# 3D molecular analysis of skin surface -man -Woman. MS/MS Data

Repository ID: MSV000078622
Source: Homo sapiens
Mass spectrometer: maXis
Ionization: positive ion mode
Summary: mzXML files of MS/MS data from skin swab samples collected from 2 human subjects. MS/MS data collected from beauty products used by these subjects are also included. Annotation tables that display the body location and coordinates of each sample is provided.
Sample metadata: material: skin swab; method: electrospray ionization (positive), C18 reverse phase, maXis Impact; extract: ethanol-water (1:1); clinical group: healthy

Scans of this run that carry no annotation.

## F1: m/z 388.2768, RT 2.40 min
<mzs>377.661 372.227 371.226 368.219 366.990 336.157 315.126 313.158 276.103 205.106 183.076 180.073 178.115 177.113</mzs>
<intensities>8.8 27.1 100.0 8.6 9.9 10.1 8.6 9.5 10.1 8.6 8.8 8.6 8.8 24.1</intensities>

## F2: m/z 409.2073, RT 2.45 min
<mzs>407.192 384.663 364.221 357.179 354.210 348.203 341.035 307.172 242.140 233.106 210.118 170.024 148.062 147.124</mzs>
<intensities>100.0 72.9 71.4 88.6 71.4 64.3 64.3 70.0 72.9 88.6 90.0 88.6 64.3 84.3</intensities>

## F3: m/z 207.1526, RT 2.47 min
<mzs>191.081 181.129 177.063 168.119 154.905 147.044 145.019 144.105 138.127 133.071 120.082 112.046 105.069 103.054</mzs>
<intensities>72.9 96.6 100.0 59.3 52.5 94.9 59.3 55.9 30.5 66.1 67.8 79.6 64.4 54.2</intensities>

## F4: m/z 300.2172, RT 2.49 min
<mzs>282.138 272.166 240.236 239.123 208.072 193.139 160.127 151.082 147.114 143.092 137.095 125.066 123.113 116.080</mzs>
<intensities>68.9 55.6 54.4 55.6 60.0 63.3 53.3 53.3 62.2 100.0 53.3 58.9 54.4 67.8</intensities>

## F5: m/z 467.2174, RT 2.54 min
<mzs>464.898 461.254 423.651 394.115 339.097 335.147 305.100 274.113 253.163 214.092 169.137 155.071 135.043 82.938</mzs>
<intensities>85.5 80.7 93.6 95.2 71.0 96.8 88.7 100.0 93.6 72.6 87.1 71.0 79.1 71.0</intensities>

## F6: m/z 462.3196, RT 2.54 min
<mzs>460.297 447.275 445.262 432.727 371.241 345.090 331.090 265.146 264.849 245.115 200.053 133.096 127.146 119.086</mzs>
<intensities>35.8 48.3 100.0 38.4 34.4 36.4 34.4 48.3 36.4 37.1 33.8 35.1 36.4 38.4</intensities>

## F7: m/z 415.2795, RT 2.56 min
<mzs>387.149 371.228 356.720 332.101 327.198 288.089 243.215 240.137 221.095 177.113 151.055 134.101 133.084 131.069</mzs>
<intensities>48.6 69.5 50.5 50.5 48.6 49.5 56.2 54.3 51.4 60.0 54.3 51.4 100.0 47.6</intensities>

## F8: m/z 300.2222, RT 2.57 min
<mzs>272.094 256.804 254.069 253.128 249.144 228.129 193.139 140.023 125.132 120.858 112.018 105.067 102.093 95.092</mzs>
<intensities>34.0 37.7 35.8 32.7 31.5 48.2 100.0 36.4 32.1 31.5 34.6 32.7 82.8 30.9</intensities>

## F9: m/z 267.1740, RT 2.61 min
<mzs>265.261 265.103 250.142 247.130 233.230 217.131 215.098 209.085 203.105 189.078 177.010 137.100 125.104 122.057</mzs>
<intensities>53.4 100.0 72.6 54.8 53.4 68.5 65.8 65.8 54.8 58.9 52.1 56.2 75.3 57.5</intensities>

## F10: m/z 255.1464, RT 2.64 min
<mzs>253.115 238.069 237.066 236.065 230.059 201.034 196.101 195.102 195.043 193.089 174.070 172.982 159.081 117.092</mzs>
<intensities>28.4 35.5 24.6 43.2 29.0 32.8 26.2 100.0 25.1 31.2 24.6 24.0 29.0 30.6</intensities>

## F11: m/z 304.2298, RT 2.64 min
<mzs>286.174 267.134 260.138 249.083 245.090 234.088 215.127 189.133 182.154 173.042 172.118 161.058 143.116 132.970</mzs>
<intensities>22.8 23.2 23.6 24.8 24.4 25.2 100.0 27.6 20.7 20.3 21.1 20.3 21.9 21.1</intensities>

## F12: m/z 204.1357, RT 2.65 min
<mzs>186.952 186.110 168.109 159.120 158.119 133.107 132.104 130.997 128.057 121.063 119.081 117.074 86.005 82.018</mzs>
<intensities>7.8 10.1 6.6 11.3 100.0 6.8 9.4 7.6 10.3 9.2 9.6 12.1 11.9 7.4</intensities>

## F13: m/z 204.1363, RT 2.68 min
<mzs>202.201 202.172 187.115 186.112 170.012 159.111 159.051 158.117 157.971 157.841 156.106 142.101 132.099</mzs>
<intensities>30.4 24.6 24.1 18.3 20.4 16.7 17.3 100.0 17.8 26.2 6.3 17.8 23.6</intensities>

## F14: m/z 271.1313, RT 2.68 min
<mzs>256.062 229.012 220.073 215.030 211.083 211.004 190.075 180.067 179.113 165.070 162.067 148.047 127.077 103.056</mzs>
<intensities>66.2 75.4 75.4 75.4 72.3 73.8 95.4 66.2 73.8 66.2 69.2 87.7 100.0 93.8</intensities>

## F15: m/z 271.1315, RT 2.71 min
<mzs>269.138 247.038 229.019 228.077 224.103 213.097 209.112 182.100 171.082 163.097 160.130 157.120 145.048 120.054</mzs>
<intensities>65.7 69.9 69.9 75.3 73.9 60.3 75.3 60.3 68.5 60.3 100.0 76.7 72.6 89.0</intensities>

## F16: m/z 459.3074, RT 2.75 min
<mzs>435.522 402.236 393.692 371.231 321.061 270.063 233.112 213.257 177.991 177.113 141.928 133.085 131.074 110.985</mzs>
<intensities>34.1 28.0 30.2 29.1 25.8 27.5 27.5 29.7 27.5 42.8 26.9 100.0 28.0 25.3</intensities>

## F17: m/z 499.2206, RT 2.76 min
<mzs>493.252 454.169 452.720 376.217 275.136 267.149 207.102 205.097 201.093 185.075 151.038 129.072 120.081 111.094</mzs>
<intensities>77.0 63.2 78.1 58.6 73.6 63.2 87.3 57.5 64.4 100.0 82.8 57.5 59.8 57.5</intensities>

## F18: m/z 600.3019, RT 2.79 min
<mzs>578.565 569.491 541.191 508.232 476.543 404.090 357.055 267.120 249.115 229.161 222.029 204.078 161.066 123.053</mzs>
<intensities>22.3 23.0 18.4 21.6 19.5 25.5 19.9 62.4 100.0 18.8 20.9 30.2 21.6 21.3</intensities>

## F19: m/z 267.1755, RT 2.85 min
<mzs>265.199 265.140 265.101 250.116 249.107 241.029 229.212 221.087 216.126 205.126 196.126 191.150 126.949 80.926</mzs>
<intensities>17.2 100.0 32.9 18.8 12.9 12.0 14.2 11.4 16.9 11.4 17.2 14.8 11.1 15.7</intensities>

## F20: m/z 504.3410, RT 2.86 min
<mzs>501.876 501.195 426.922 412.180 410.447 396.956 370.135 309.191 265.155 263.123 177.112 177.081 134.043 133.087</mzs>
<intensities>65.6 70.9 57.0 53.8 61.3 52.7 55.9 89.3 100.0 60.2 94.6 51.6 50.5 52.7</intensities>

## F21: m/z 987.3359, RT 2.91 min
<mzs>977.607 939.013 914.814 643.536 566.319 562.168 509.736 507.184 507.142 506.136 505.131 270.105 213.144 181.049</mzs>
<intensities>9.1 10.3 10.1 9.1 9.6 9.1 10.1 15.7 16.8 29.7 100.0 9.8 9.1 15.3</intensities>

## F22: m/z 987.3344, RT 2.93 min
<mzs>984.969 980.758 974.697 944.992 721.282 659.982 506.135 505.131 351.183 293.021 255.098 185.039 181.049 97.033</mzs>
<intensities>35.5 37.4 29.1 46.8 29.6 32.0 39.9 100.0 28.1 25.6 27.6 25.1 26.1 29.6</intensities>

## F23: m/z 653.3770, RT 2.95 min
<mzs>650.384 649.709 621.157 605.940 591.355 590.042 564.671 532.320 403.246 312.138 244.132 243.063 202.056 167.071</mzs>
<intensities>73.9 100.0 73.9 76.8 92.8 91.3 79.7 73.9 75.4 87.0 76.8 73.9 89.8 78.3</intensities>

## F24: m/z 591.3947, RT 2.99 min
<mzs>589.840 547.331 441.271 397.245 353.204 309.190 266.171 265.159 263.920 221.138 177.113 154.089 133.084 117.092</mzs>
<intensities>25.8 45.7 30.6 31.8 26.6 29.0 35.3 61.1 24.2 57.1 100.0 23.4 87.7 23.0</intensities>

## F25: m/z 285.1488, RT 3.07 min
<mzs>283.152 283.112 269.158 251.140 249.113 237.756 222.106 209.084 208.112 181.049 164.034 137.065 122.073 113.059</mzs>
<intensities>100.0 80.3 67.1 67.1 75.0 75.0 61.8 72.4 69.7 63.2 76.3 65.8 60.5 72.4</intensities>

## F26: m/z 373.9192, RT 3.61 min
<mzs>371.181 341.201 336.041 329.127 221.140 211.100 183.055 177.112 169.083 169.019 133.083 124.082 121.103 119.047</mzs>
<intensities>43.1 43.1 39.6 42.2 46.6 38.8 51.7 93.1 43.1 38.8 91.4 100.0 46.6 38.8</intensities>

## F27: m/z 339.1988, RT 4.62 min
<mzs>337.209 314.205 301.724 296.907 296.133 291.198 277.216 251.178 229.929 229.269 223.130 209.107 181.068 163.057</mzs>
<intensities>92.3 88.5 86.5 78.8 100.0 92.3 84.6 80.7 94.2 76.9 78.8 76.9 90.4 76.9</intensities>

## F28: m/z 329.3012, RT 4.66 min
<mzs>320.149 296.301 289.144 268.166 267.161 267.085 247.107 233.197 212.137 197.108 191.122 148.120 133.098 112.039</mzs>
<intensities>66.7 51.5 42.4 100.0 43.4 65.7 48.5 47.5 53.5 46.5 48.5 67.7 43.4 56.5</intensities>

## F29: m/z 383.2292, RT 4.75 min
<mzs>381.227 381.184 367.249 364.204 347.185 341.148 312.197 285.100 282.238 282.131 237.109 220.132 148.062 146.095</mzs>
<intensities>45.8 100.0 44.8 62.5 40.6 41.7 46.9 39.6 39.6 43.7 45.8 50.0 43.7 60.4</intensities>

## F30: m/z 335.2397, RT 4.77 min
<mzs>333.153 317.196 315.076 299.192 298.194 285.282 275.053 261.124 246.100 245.087 161.095 142.055 130.919 126.967</mzs>
<intensities>100.0 69.7 78.6 84.0 78.6 71.5 75.0 85.7 94.7 98.3 100.0 84.0 84.0 87.6</intensities>

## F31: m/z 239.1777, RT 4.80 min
<mzs>237.219 237.145 221.154 221.030 219.132 198.962 169.023 167.016 157.162 145.036 137.097 133.100 131.001 112.989</mzs>
<intensities>34.7 37.7 100.0 53.1 55.1 43.9 51.0 49.0 42.8 51.0 42.8 35.7 43.9 39.8</intensities>

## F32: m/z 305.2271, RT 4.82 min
<mzs>303.157 289.175 264.227 260.113 239.123 234.981 226.086 187.075 153.092 151.008 131.001 116.043 104.068 101.061</mzs>
<intensities>61.2 80.0 64.7 73.0 61.2 65.9 64.7 71.8 98.9 75.3 100.0 71.8 61.2 61.2</intensities>

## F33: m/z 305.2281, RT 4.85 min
<mzs>303.187 289.182 287.185 286.217 246.813 245.150 245.009 225.064 221.019 176.031 141.973 134.994 128.061 113.063</mzs>
<intensities>60.6 81.9 77.0 68.9 67.2 72.1 85.2 59.0 63.9 100.0 77.0 63.9 81.9 73.7</intensities>

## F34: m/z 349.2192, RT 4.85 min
<mzs>347.220 347.177 344.868 335.195 331.177 317.955 307.144 303.188 239.231 143.089 135.050 101.061 88.939 80.984</mzs>
<intensities>100.0 86.1 51.4 75.0 54.2 66.6 97.2 62.5 58.3 75.0 86.1 63.9 69.4 51.4</intensities>

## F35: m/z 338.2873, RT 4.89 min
<mzs>321.168 300.978 279.121 263.164 237.192 228.029 222.115 219.029 159.106 158.096 151.006 147.068 135.015 123.121</mzs>
<intensities>55.7 52.5 68.8 75.4 83.6 60.6 68.8 81.9 80.3 75.4 77.0 100.0 73.7 62.3</intensities>

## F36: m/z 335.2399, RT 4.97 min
<mzs>333.321 333.199 333.165 317.129 297.237 291.232 273.218 243.098 187.942 163.153 151.002 138.984 135.112 129.967</mzs>
<intensities>73.4 100.0 59.5 49.4 48.1 48.1 55.7 64.6 51.9 49.4 51.9 49.4 50.7 58.3</intensities>

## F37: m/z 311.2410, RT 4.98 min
<mzs>309.162 308.908 294.226 293.211 278.221 275.209 249.154 244.147 222.032 219.023 209.121 183.216 162.955 109.104</mzs>
<intensities>100.0 39.2 40.0 45.0 45.8 38.3 39.2 48.3 37.5 37.5 36.7 45.8 56.7 42.5</intensities>

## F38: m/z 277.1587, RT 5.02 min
<mzs>275.198 275.073 258.053 242.114 237.213 234.173 218.082 190.215 171.019 159.116 158.961 138.965 119.022 113.059</mzs>
<intensities>83.6 87.2 74.5 96.3 69.1 90.9 76.3 92.7 100.0 90.9 96.3 74.5 83.6 67.3</intensities>

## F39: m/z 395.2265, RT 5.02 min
<mzs>393.277 393.217 379.217 337.044 335.180 303.153 297.096 273.145 261.153 254.148 232.149 227.053 187.009 165.124</mzs>
<intensities>54.4 100.0 41.1 42.2 43.3 44.5 45.5 40.0 62.2 56.7 56.7 53.3 47.8 50.0</intensities>

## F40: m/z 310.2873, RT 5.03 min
<mzs>293.212 293.171 275.207 275.181 268.984 263.080 239.062 202.823 169.987 160.132 159.114 149.003 132.855 127.086</mzs>
<intensities>100.0 74.7 62.6 77.1 55.4 61.4 61.4 57.8 56.6 55.4 63.9 56.6 73.5 55.4</intensities>

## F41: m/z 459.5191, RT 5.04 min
<mzs>457.255 404.654 387.262 361.180 328.254 307.228 301.838 253.185 231.248 230.249 203.090 166.090 154.044 113.063</mzs>
<intensities>15.8 18.6 17.5 16.5 17.5 21.8 19.7 18.6 65.6 100.0 22.8 20.3 15.1 15.1</intensities>

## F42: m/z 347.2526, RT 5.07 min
<mzs>345.207 345.181 331.184 301.227 287.197 285.192 264.169 203.130 197.189 194.003 163.057 160.077 140.115 121.895</mzs>
<intensities>100.0 41.3 44.0 41.3 91.7 56.9 56.9 59.7 42.2 40.3 50.5 50.5 51.4 58.7</intensities>

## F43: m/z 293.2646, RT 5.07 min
<mzs>258.120 238.075 237.039 231.129 193.161 162.141 161.139 160.134 160.084 145.101 142.122 133.103 125.095 125.072</mzs>
<intensities>20.4 21.9 20.9 19.4 22.9 20.9 22.9 100.0 21.9 25.4 18.4 24.4 28.4 22.9</intensities>

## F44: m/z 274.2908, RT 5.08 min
<mzs>272.297 262.122 256.922 256.262 249.189 236.230 226.104 223.047 222.192 191.122 184.025 172.995 171.014 134.060</mzs>
<intensities>100.0 43.3 45.2 94.2 47.1 49.0 53.9 28.9 31.7 40.4 36.5 27.9 45.2 38.5</intensities>

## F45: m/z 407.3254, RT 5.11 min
<mzs>405.220 401.222 397.662 375.229 361.086 296.962 248.109 234.932 215.173 215.109 203.076 199.125 162.065 157.123</mzs>
<intensities>57.9 32.4 35.2 37.2 32.4 36.5 33.8 33.1 68.3 32.4 38.6 42.1 33.1 100.0</intensities>

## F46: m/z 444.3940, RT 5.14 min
<mzs>442.353 436.269 400.171 384.222 307.252 290.991 283.289 281.156 252.239 249.157 229.112 213.039 181.100 167.109</mzs>
<intensities>100.0 52.9 57.5 54.0 55.2 54.0 63.2 57.5 55.2 55.2 59.7 58.6 60.9 71.2</intensities>

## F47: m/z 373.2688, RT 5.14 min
<mzs>371.272 371.227 371.182 355.198 355.125 337.220 314.220 313.212 303.195 280.966 246.241 221.131 182.079 128.869</mzs>
<intensities>23.4 35.4 15.5 15.2 14.6 15.2 41.5 100.0 14.2 13.9 16.1 14.6 16.5 14.2</intensities>

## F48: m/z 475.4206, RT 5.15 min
<mzs>414.268 381.185 376.282 372.163 343.188 327.191 305.104 285.155 263.116 240.237 239.050 231.102 222.925 220.782</mzs>
<intensities>50.0 53.2 55.3 56.4 57.5 50.0 50.0 56.4 56.4 100.0 50.0 57.5 56.4 58.5</intensities>

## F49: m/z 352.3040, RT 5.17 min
<mzs>350.203 312.972 312.662 308.153 306.154 291.189 255.219 251.844 245.143 227.200 203.181 182.132 166.025 163.998</mzs>
<intensities>76.3 76.3 71.2 76.3 66.1 100.0 84.8 98.3 64.4 79.7 52.5 78.0 83.1 66.1</intensities>

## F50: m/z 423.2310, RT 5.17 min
<mzs>421.247 421.217 412.813 378.660 362.964 353.304 341.660 337.198 335.198 257.190 239.154 223.100 207.080 143.924</mzs>
<intensities>100.0 55.6 74.1 71.6 53.1 51.8 70.4 51.8 77.8 69.1 56.8 61.7 65.4 65.4</intensities>

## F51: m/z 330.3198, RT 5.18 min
<mzs>316.223 312.292 295.286 294.280 290.252 277.254 273.220 265.270 264.268 257.015 255.212 211.204 149.132 147.119</mzs>
<intensities>9.8 30.9 22.2 100.0 11.2 11.2 11.6 11.4 12.4 8.2 22.2 7.8 12.5 10.9</intensities>

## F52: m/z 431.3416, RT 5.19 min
<mzs>429.266 422.272 417.293 416.253 415.293 335.184 315.130 309.122 273.205 261.218 219.123 193.100 187.146 181.049</mzs>
<intensities>100.0 46.6 46.6 39.6 44.8 47.4 44.8 51.7 40.5 39.6 38.8 37.9 54.3 37.1</intensities>

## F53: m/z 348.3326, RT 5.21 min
<mzs>346.322 346.178 331.209 330.299 325.143 249.997 213.100 212.131 209.046 203.104 187.034 162.171 134.927 87.077</mzs>
<intensities>76.7 95.0 81.6 73.3 91.6 68.3 100.0 73.3 88.3 95.0 70.0 91.6 71.7 100.0</intensities>

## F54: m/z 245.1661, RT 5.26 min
<mzs>243.100 225.156 223.157 215.152 214.135 205.137 202.977 172.056 163.151 159.069 159.019 151.126 130.046 103.070</mzs>
<intensities>35.0 36.8 34.2 44.4 51.3 100.0 49.6 41.0 34.2 33.3 41.9 59.0 34.2 47.0</intensities>

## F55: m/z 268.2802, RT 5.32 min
<mzs>254.101 246.098 245.090 236.088 234.036 214.150 199.069 179.865 173.141 171.131 147.039 138.036 115.076 104.060</mzs>
<intensities>100.0 100.0 87.5 84.4 84.4 81.2 96.9 79.7 93.8 90.6 100.0 89.1 76.6 76.6</intensities>

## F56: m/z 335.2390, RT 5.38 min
<mzs>333.248 333.123 319.241 297.226 291.140 289.150 273.116 259.013 244.997 243.097 223.121 207.166 185.017 91.055</mzs>
<intensities>77.4 83.0 96.2 73.6 88.7 84.9 73.6 69.8 67.9 83.0 94.3 100.0 83.0 98.1</intensities>

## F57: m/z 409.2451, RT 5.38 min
<mzs>407.235 394.199 389.266 361.195 358.214 329.217 276.199 258.993 249.157 176.150 163.965 153.095 131.081 108.875</mzs>
<intensities>100.0 41.0 37.7 30.3 28.7 35.2 33.6 33.6 28.7 30.3 54.9 28.7 32.0 30.3</intensities>

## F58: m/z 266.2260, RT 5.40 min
<mzs>249.217 241.109 227.086 211.077 207.089 207.023 203.053 191.059 189.166 167.065 161.920 141.092 140.004 135.006</mzs>
<intensities>64.8 76.1 73.2 76.1 66.2 56.3 63.4 64.8 61.9 59.1 49.3 100.0 50.7 54.9</intensities>

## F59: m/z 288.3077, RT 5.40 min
<mzs>285.064 279.148 271.279 270.281 257.174 252.264 244.147 240.263 219.176 215.851 189.029 150.015 144.110 125.095</mzs>
<intensities>19.0 24.3 49.5 100.0 31.0 34.8 20.5 20.9 25.7 19.5 25.2 23.3 42.4 18.6</intensities>

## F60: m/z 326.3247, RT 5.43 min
<mzs>314.392 309.288 308.296 292.157 291.263 286.293 279.291 277.266 266.211 231.971 196.123 163.110 133.845 121.066</mzs>
<intensities>29.3 29.9 79.3 26.1 27.2 26.6 28.8 28.3 100.0 32.1 29.3 26.6 28.3 25.5</intensities>
